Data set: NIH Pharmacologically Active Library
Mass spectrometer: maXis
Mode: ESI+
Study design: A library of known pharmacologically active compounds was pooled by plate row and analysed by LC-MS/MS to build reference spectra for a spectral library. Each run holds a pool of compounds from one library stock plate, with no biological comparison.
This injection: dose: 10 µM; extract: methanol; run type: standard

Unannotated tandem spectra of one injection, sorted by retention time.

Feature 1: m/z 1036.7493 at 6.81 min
(184.8997, 18)
(244.9399, 18)
(252.2672, 15)
(252.8745, 16)
(294.0348, 20)
(367.2091, 18)
(369.3021, 15)
(371.2131, 17)
(372.2338, 15)
(373.1675, 21)
(373.8753, 14)
(374.2596, 14)
(374.3018, 100)
(375.1425, 21)
(375.2521, 38)
(375.3088, 23)
(376.3191, 16)
(376.8019, 15)
(379.1855, 18)
(380.1977, 15)
(424.1542, 16)
(480.1695, 15)
(607.3773, 15)
(685.4352, 43)
(686.4505, 23)
(716.0496, 20)
(787.7966, 19)
(1005.4315, 18)

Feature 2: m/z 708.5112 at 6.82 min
(222.9099, 24)
(272.1580, 28)
(299.1347, 24)
(312.7596, 24)
(326.8713, 24)
(328.0851, 23)
(341.0223, 23)
(371.2434, 22)
(371.8227, 22)
(376.8093, 22)
(378.7861, 32)
(383.1490, 52)
(394.8500, 23)
(402.2163, 24)
(439.1956, 100)
(441.2146, 22)
(476.0521, 24)
(495.2678, 69)
(496.2738, 23)
(496.3214, 22)
(497.2708, 26)
(505.7705, 24)
(551.3238, 64)
(552.3402, 46)
(606.6755, 34)
(608.4026, 27)
(662.4300, 38)
(663.4526, 24)

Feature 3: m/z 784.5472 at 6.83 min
(120.8351, 21)
(122.0992, 100)
(123.0946, 26)
(124.0818, 18)
(157.1254, 21)
(175.1322, 19)
(195.1013, 21)
(282.0840, 19)
(284.8350, 20)
(293.8264, 21)
(341.2650, 20)
(362.2674, 18)
(370.7757, 21)
(374.3022, 20)
(384.9193, 17)
(439.2096, 18)
(440.2028, 19)
(448.4169, 20)
(495.2396, 20)
(496.3214, 20)
(511.2505, 18)
(536.4394, 16)
(552.3158, 18)
(565.2299, 17)
(663.4837, 19)
(685.4284, 65)
(686.4352, 37)
(780.5170, 16)

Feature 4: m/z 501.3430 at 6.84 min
(108.0833, 16)
(129.1538, 21)
(163.0048, 15)
(184.1047, 19)
(196.1201, 14)
(197.1388, 14)
(207.8807, 10)
(226.9635, 10)
(269.9200, 11)
(282.1776, 14)
(297.7869, 13)
(315.1293, 14)
(318.2462, 15)
(347.1619, 17)
(367.1630, 14)
(374.7528, 14)
(382.2608, 11)
(397.1709, 15)
(427.7809, 9)
(434.9736, 8)
(437.2388, 15)
(451.1014, 23)
(461.1755, 13)
(472.0481, 23)
(495.1781, 8)
(495.3376, 9)
(499.3500, 13)
(501.3424, 100)

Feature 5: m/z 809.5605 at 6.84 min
(132.9862, 81)
(148.1125, 71)
(151.0848, 73)
(162.9590, 75)
(232.9270, 54)
(307.1602, 61)
(335.1415, 53)
(335.2472, 56)
(353.1842, 93)
(392.1022, 58)
(475.2317, 100)
(509.1870, 47)
(522.7540, 73)
(538.6774, 73)
(551.3246, 71)
(607.2443, 68)
(607.3865, 63)
(609.2617, 58)
(647.4282, 68)
(655.4594, 63)
(665.2741, 54)
(666.3218, 49)
(685.4282, 56)
(715.2875, 59)
(745.6839, 53)
(765.4330, 64)
(783.4111, 69)
(807.5595, 53)

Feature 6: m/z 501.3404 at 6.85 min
(133.1055, 28)
(135.1200, 31)
(147.0220, 37)
(166.9465, 31)
(168.8756, 32)
(194.8789, 25)
(202.9118, 22)
(204.1811, 27)
(208.8171, 23)
(228.1372, 23)
(243.2262, 37)
(261.1570, 25)
(274.1611, 28)
(303.9350, 20)
(344.3454, 31)
(357.3405, 22)
(364.2169, 25)
(367.1856, 22)
(375.0455, 22)
(390.6963, 28)
(404.2704, 25)
(415.1905, 31)
(433.1820, 23)
(455.3595, 25)
(458.3629, 24)
(491.2308, 28)
(499.3631, 28)
(501.3397, 100)

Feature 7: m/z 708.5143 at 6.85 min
(107.9695, 38)
(108.0812, 46)
(132.9816, 33)
(201.1607, 38)
(213.1041, 37)
(243.1393, 32)
(249.0150, 33)
(281.0151, 38)
(284.8214, 40)
(295.7672, 40)
(313.1713, 30)
(332.7482, 34)
(333.0205, 37)
(365.3877, 44)
(386.1344, 42)
(439.2057, 55)
(440.1942, 69)
(440.2204, 47)
(465.2446, 35)
(495.2687, 58)
(496.2629, 50)
(551.3143, 100)
(608.4020, 46)
(641.4053, 41)
(661.3524, 38)
(663.4526, 72)
(665.2070, 31)
(688.4602, 31)

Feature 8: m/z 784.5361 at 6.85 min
(53.9608, 22)
(72.0601, 22)
(82.9992, 24)
(88.8766, 24)
(107.0717, 20)
(122.0976, 100)
(123.0923, 40)
(124.0866, 51)
(222.0340, 20)
(252.9722, 19)
(344.9810, 21)
(352.8176, 26)
(369.2250, 19)
(403.2665, 22)
(412.1922, 24)
(439.2157, 31)
(479.7850, 34)
(495.2664, 20)
(496.2414, 19)
(497.4392, 25)
(532.8909, 19)
(551.3279, 37)
(676.2582, 25)
(685.4299, 47)
(686.4214, 22)
(688.4391, 22)
(747.3766, 26)
(762.2312, 29)

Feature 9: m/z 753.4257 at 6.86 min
(62.0144, 33)
(94.0675, 35)
(95.0677, 35)
(184.8858, 30)
(207.0635, 28)
(257.1584, 23)
(275.0714, 21)
(307.2577, 23)
(365.3421, 21)
(385.1793, 30)
(402.9429, 20)
(419.2531, 26)
(423.2629, 32)
(464.0476, 25)
(476.2429, 24)
(528.7456, 26)
(599.3636, 22)
(607.4013, 25)
(637.0928, 25)
(642.1061, 28)
(647.4126, 21)
(664.4731, 21)
(685.4282, 100)
(686.4361, 37)
(687.4250, 30)
(711.3588, 26)
(749.4710, 28)
(751.4993, 38)

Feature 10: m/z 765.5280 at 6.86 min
(129.9851, 22)
(151.1483, 35)
(184.8910, 30)
(228.0500, 22)
(265.1054, 19)
(283.1712, 34)
(307.1112, 23)
(309.0710, 26)
(314.8536, 15)
(366.0195, 18)
(385.2315, 17)
(431.1256, 18)
(460.2866, 24)
(467.8067, 25)
(474.1474, 19)
(495.2664, 24)
(524.3020, 23)
(584.8932, 25)
(609.1926, 18)
(617.1569, 23)
(675.6011, 20)
(685.4195, 42)
(685.4659, 26)
(686.4282, 17)
(714.9305, 25)
(728.4094, 16)
(746.3685, 20)
(765.5209, 100)

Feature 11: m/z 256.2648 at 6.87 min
(73.0928, 20)
(88.0736, 15)
(102.0937, 13)
(113.9440, 18)
(115.9648, 12)
(116.1076, 17)
(117.9580, 10)
(119.1303, 6)
(126.0178, 19)
(130.1237, 9)
(141.0675, 10)
(153.0680, 23)
(169.1009, 14)
(170.0962, 15)
(171.1068, 14)
(172.1086, 13)
(180.0736, 12)
(184.1165, 21)
(188.1096, 8)
(196.0979, 8)
(196.1676, 12)
(196.9349, 16)
(198.1272, 13)
(199.9798, 16)
(210.8875, 12)
(212.2452, 11)
(224.1359, 16)
(256.2631, 100)

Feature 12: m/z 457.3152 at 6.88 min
(114.9575, 18)
(175.1797, 19)
(184.8806, 10)
(188.8391, 15)
(202.9715, 17)
(233.8849, 7)
(242.1413, 9)
(256.1798, 11)
(289.1407, 23)
(291.8749, 14)
(312.2285, 14)
(331.2146, 17)
(334.3370, 4)
(343.1207, 10)
(371.2589, 17)
(389.2346, 10)
(389.8199, 9)
(396.2831, 16)
(404.8793, 20)
(411.3243, 17)
(452.9466, 5)
(457.3172, 100)
